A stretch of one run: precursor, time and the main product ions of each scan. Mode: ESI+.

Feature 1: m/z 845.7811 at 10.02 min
524.4736 28
545.4548 20
546.4597 39
547.4720 46
548.4745 81
549.4871 56
550.4908 100
552.5042 17
571.4704 37
572.4744 83
573.4857 31
574.4899 63
576.5059 33
599.5028 26
600.5060 66
602.5197 21
810.7034 17
828.7164 84

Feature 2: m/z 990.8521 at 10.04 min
88.0796 1
88.1127 13
601.5015 2
905.7557 2
930.7215 1
973.6504 1
973.6912 1
990.8455 100

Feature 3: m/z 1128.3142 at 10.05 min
147.0651 1
207.0314 1
221.0835 4
266.9989 1
281.0505 5
295.1015 2
341.0175 3
355.0698 13
369.1214 1
415.0349 1
429.0883 14
489.0570 1
503.1060 5
577.1233 2
651.1450 1
1111.2864 5
1124.7139 1
1128.3143 100

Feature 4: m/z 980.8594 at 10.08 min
100.1153 1
102.1282 14
504.1125 1
599.5140 1
794.7119 1
927.7864 1
927.8204 1
945.7768 1
945.8038 1
945.8525 1
980.8499 100

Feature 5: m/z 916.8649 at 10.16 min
88.1135 100
601.5205 11
603.5330 38
605.5474 21
617.5136 3
899.7684 11
913.8872 3

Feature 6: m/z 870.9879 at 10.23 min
233.1926 15
313.2741 14
523.4728 10
549.4874 80
551.5045 45
571.4711 31
573.4851 87
575.5010 93
577.5181 24
597.4854 100
598.4856 7
599.4983 34
599.5217 15
601.5272 12
603.5340 34
625.5187 9
853.7201 74
855.7479 8

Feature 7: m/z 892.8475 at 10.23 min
88.1120 1
262.2535 3
264.2662 7
575.3754 1
577.5209 6
579.5276 1
581.5475 1
605.5284 1
610.5891 1
612.6074 12
827.6633 2
845.6705 1
857.7066 2
857.7361 1
875.7018 1
875.7415 1
875.7853 1
892.8429 100

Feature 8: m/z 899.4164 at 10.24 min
261.2210 4
263.2367 6
337.2735 4
339.2894 5
575.5034 7
576.5071 11
599.5014 71
600.5049 81
601.5168 80
602.5198 89
603.5348 23
604.5357 36
625.5193 6
626.5220 13
864.7520 15
881.7595 7
882.7604 100
896.9183 6

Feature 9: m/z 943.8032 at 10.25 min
88.1130 100
89.0715 4
89.1155 11
632.5702 4
940.8196 5

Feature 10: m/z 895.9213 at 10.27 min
88.1132 52
89.1159 26
551.4987 100
575.5027 61
577.5321 30
578.5256 35
580.5324 17
594.8356 18
597.4749 23
599.4922 55
608.8796 21
623.5005 76
625.5202 23
827.6927 36
860.7065 19
879.7377 22
879.7679 39
892.8264 17

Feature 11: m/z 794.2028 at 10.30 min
132.1346 5
132.1412 8
184.0724 31
446.9863 9
493.4276 27
494.4785 9
495.4352 88
519.5095 5
520.4525 5
521.4260 9
521.4595 83
523.4556 9
523.4756 32
549.4916 100
549.5179 10
551.4956 39
577.5204 62
605.5417 10

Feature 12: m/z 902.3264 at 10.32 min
577.5106 5
578.5192 13
579.5259 23
580.5274 23
581.5308 10
597.8600 49
600.5005 5
601.5101 11
602.5170 15
603.5211 14
604.5256 11
605.5352 8
613.8911 26
627.5247 8
628.5250 8
629.5322 7
885.7715 19
902.3228 100

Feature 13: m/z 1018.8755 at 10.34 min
88.1137 12
549.5020 5
550.4889 5
575.5096 5
576.5079 11
577.5115 3
603.5204 4
649.5279 4
705.5057 4
854.7278 17
958.7347 5
1001.7029 85
1018.8730 100

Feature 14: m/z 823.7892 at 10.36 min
521.4567 5
522.4596 8
523.4717 32
524.4758 70
549.4876 51
550.4915 100
551.5018 16
552.5073 31
577.5198 23
578.5226 55
606.5490 7

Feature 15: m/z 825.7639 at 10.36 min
496.4424 2
522.4594 1
523.4619 3
524.4702 8
525.4812 10
526.4835 8
549.4838 2
550.4927 10
551.4969 19
552.4997 18
553.4926 1
553.5153 4
554.5104 2
578.5238 5
579.5223 9
580.5303 7
608.5598 1
825.7642 100

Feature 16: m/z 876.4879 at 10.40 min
263.2370 5
264.2406 5
265.2514 4
575.5024 45
576.5053 95
577.5100 100
578.5201 89
579.5237 83
601.5184 42
602.5211 97
603.5238 98
604.5383 12
605.5403 13
841.7538 7
859.7649 42
873.9985 5

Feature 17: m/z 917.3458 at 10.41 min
611.8804 21
612.8843 100
613.8909 79
614.8959 15
917.3447 100

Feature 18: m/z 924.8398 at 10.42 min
203.1792 7
269.2263 8
287.2369 12
313.2560 7
337.2727 5
339.2886 7
341.3048 8
577.5182 65
601.5182 5
603.5338 100
605.5489 16
623.5027 33
625.5180 41
627.5349 31
651.5344 24
889.7631 5
907.7747 48
921.8460 4

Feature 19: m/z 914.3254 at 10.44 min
608.8557 4
609.8676 35
610.8738 42
611.8795 31
612.8846 19
613.8903 8
895.8698 2
896.8691 4
914.3270 100

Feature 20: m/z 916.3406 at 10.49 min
602.5193 2
603.5221 2
610.8652 5
611.8759 48
612.8843 44
613.8879 17
614.8921 2
616.5341 3
617.5431 3
618.5516 2
619.5552 2
899.7902 2
916.3374 100

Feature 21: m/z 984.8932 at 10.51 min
88.1137 3
102.1280 14
577.5044 1
589.4919 1
591.5267 1
601.5128 1
603.5363 1
850.7894 1
883.7617 1
924.6553 1
967.8167 1
981.7682 1
984.8850 100

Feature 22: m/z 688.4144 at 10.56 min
133.0971 3
227.1326 8
273.2581 9
327.2498 10
369.3418 31
369.3570 100
391.2926 6
392.2872 14

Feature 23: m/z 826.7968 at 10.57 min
523.4760 4
524.4772 12
525.4843 10
551.5046 23
552.5057 68
553.5111 100
580.5425 7
581.5409 11

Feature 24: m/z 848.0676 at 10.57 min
184.0789 3
313.2716 5
547.4733 6
548.4833 6
549.4816 68
550.4796 4
550.5010 6
551.5020 58
573.4761 3
574.4770 3
575.5045 100
576.5122 7
576.5248 6
577.5146 34
602.5237 15
603.5203 8
603.5440 10

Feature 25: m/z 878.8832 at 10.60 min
265.2519 3
575.5040 7
576.5065 21
577.5156 58
578.5211 96
579.5241 100
580.5369 20
581.5406 20
603.5350 27
604.5374 75
605.5405 86
606.5525 3
607.5570 4
861.7812 12
876.0016 4

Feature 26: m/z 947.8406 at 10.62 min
88.1135 100
89.1161 10
611.8760 13
612.8850 13
643.9387 30
644.9459 22
645.9505 9

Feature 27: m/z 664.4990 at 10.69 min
147.1157 3
367.3344 7
369.3530 100
440.2021 5
495.2611 9
496.2623 9
496.2814 4
552.3286 17
604.3229 4
608.4008 15
629.5749 9
646.6542 5
647.6739 6

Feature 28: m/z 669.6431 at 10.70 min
369.3495 25
370.3547 78
371.3595 100
372.3620 46

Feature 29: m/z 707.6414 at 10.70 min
59.0611 100
135.1239 10
671.5647 22
671.5994 11
672.4263 11
690.6909 11

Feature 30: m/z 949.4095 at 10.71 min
88.1132 14
89.1134 2
102.1264 4
301.1429 11
578.5223 5
603.5124 6
604.5450 4
605.5378 2
612.8774 13
612.9001 9
613.9048 5
631.5561 7
643.9580 3
644.9359 35
645.9384 24
889.6521 2
931.7410 3
949.4013 100

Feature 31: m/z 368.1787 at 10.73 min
88.1126 100
89.1159 42
90.1190 8
135.1165 4
159.1204 5
161.1317 4
199.9626 3
233.2297 3
260.2632 5
323.3100 5
323.3267 3
327.3121 3

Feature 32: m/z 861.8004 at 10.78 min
561.5219 5
562.5297 7
563.5373 8
564.5454 13
566.5482 1
575.4973 1
576.5030 3
577.5210 32
579.5326 38
587.5396 6
588.5452 15
590.5548 1
601.5203 1
602.5293 2
605.5518 40
844.7555 2
844.7863 3
861.7909 100

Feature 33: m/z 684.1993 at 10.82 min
207.0254 6
221.0760 5
266.9950 14
341.0064 36
355.0650 10
369.3465 8
384.3621 22
385.3643 18
385.3803 8
386.3766 18
429.0768 15
429.1001 37
439.3774 13
439.3914 5
467.4101 51
624.3110 9
667.5400 4
684.1976 100

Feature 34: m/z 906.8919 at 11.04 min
549.4875 3
577.5179 23
579.5344 4
605.5486 100
607.5640 75
633.5804 28

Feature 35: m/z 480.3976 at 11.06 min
88.1128 64
89.1175 33
90.1240 3
167.9927 21
168.0029 10
339.3018 3
371.1121 2
402.9056 2
462.2480 12
480.3943 100

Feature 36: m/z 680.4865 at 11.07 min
439.1986 6
495.2658 24
551.3268 22
607.3896 32
663.4547 100
680.4788 22

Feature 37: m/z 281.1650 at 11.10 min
121.0289 5
122.0334 4
123.0329 4
149.0232 32
150.0269 78
151.0287 100
205.0832 3
206.0889 6
207.0903 16
281.1647 22

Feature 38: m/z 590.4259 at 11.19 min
89.0614 1
133.0819 1
165.0909 1
209.1118 2
247.2106 2
291.2224 7
447.2540 2
573.4001 20
573.4267 2
590.4258 100

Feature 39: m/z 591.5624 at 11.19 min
57.0763 1
90.0639 1
99.1163 1
201.1636 1
307.3052 1
531.2210 2
574.3829 2
574.4147 3
591.5692 100

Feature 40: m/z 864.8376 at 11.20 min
537.5261 3
563.5385 24
565.5522 84
577.5182 18
579.5399 4
591.5690 100
593.5854 7
847.8041 7
847.8275 8
864.8286 85

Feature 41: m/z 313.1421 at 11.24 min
91.0543 71
149.0225 100
170.1162 4
187.0288 4
197.1008 4
205.0844 25
239.0659 4
257.2376 3
269.0321 9
296.1909 6
313.1440 53

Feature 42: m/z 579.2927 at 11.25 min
301.1412 100
579.2939 17

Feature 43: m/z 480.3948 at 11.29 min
88.1129 68
89.1156 29
90.1188 3
167.9929 26
297.0831 6
462.2477 9
463.3695 2
463.3993 5
463.4150 2
480.3957 100

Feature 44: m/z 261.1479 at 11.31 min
98.9755 100
99.9809 16
140.0028 24
141.0022 43
142.0356 38
159.0341 51
159.9953 6
160.0347 54
198.1077 6
201.0649 64
242.9738 63

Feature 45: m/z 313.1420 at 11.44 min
65.0413 5
91.0536 80
119.0820 4
149.0228 100
197.1005 10
205.0863 20
212.1252 4
226.9937 6
239.0679 8
269.0332 7
295.1976 4
296.1963 6
313.1392 32

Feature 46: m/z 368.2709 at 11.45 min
88.1127 100
89.1162 57
90.1194 10
102.1271 5
199.9717 3
302.1312 3
323.3087 6
368.2683 92

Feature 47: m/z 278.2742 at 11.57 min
98.9755 7
121.0287 4
149.0232 100
158.0119 16
205.0854 18

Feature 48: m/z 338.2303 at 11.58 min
59.0628 100
60.0664 23
60.0825 30
84.0819 3
88.1145 5
149.0206 8
205.0860 4
255.1330 3
255.1759 3
256.2587 4
277.9549 5
278.9367 6
296.1949 5
303.3038 4
320.3006 3
321.3106 6

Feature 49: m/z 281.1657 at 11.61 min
121.0274 4
122.0311 4
123.0329 3
149.0225 58
150.0264 84
151.0277 100
206.0894 7
207.0909 18
281.1651 23

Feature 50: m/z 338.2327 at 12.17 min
59.0622 100
60.0651 14
60.0832 20
149.0224 6
279.1556 4
321.3157 4

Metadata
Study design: Untargeted lipidomics compares hepatic lipid profiles of wild type and knockout mice fed a high fat diet for 10 weeks. Each sample pooled liver tissue from three mice of the same group.
Method: QTOF positive mode
Run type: pooled QC
Title: Metabolomics Workbench ST000683 - GNPS - Untargeted Lipidomics for hepatic lipid profile wild type versus knockout
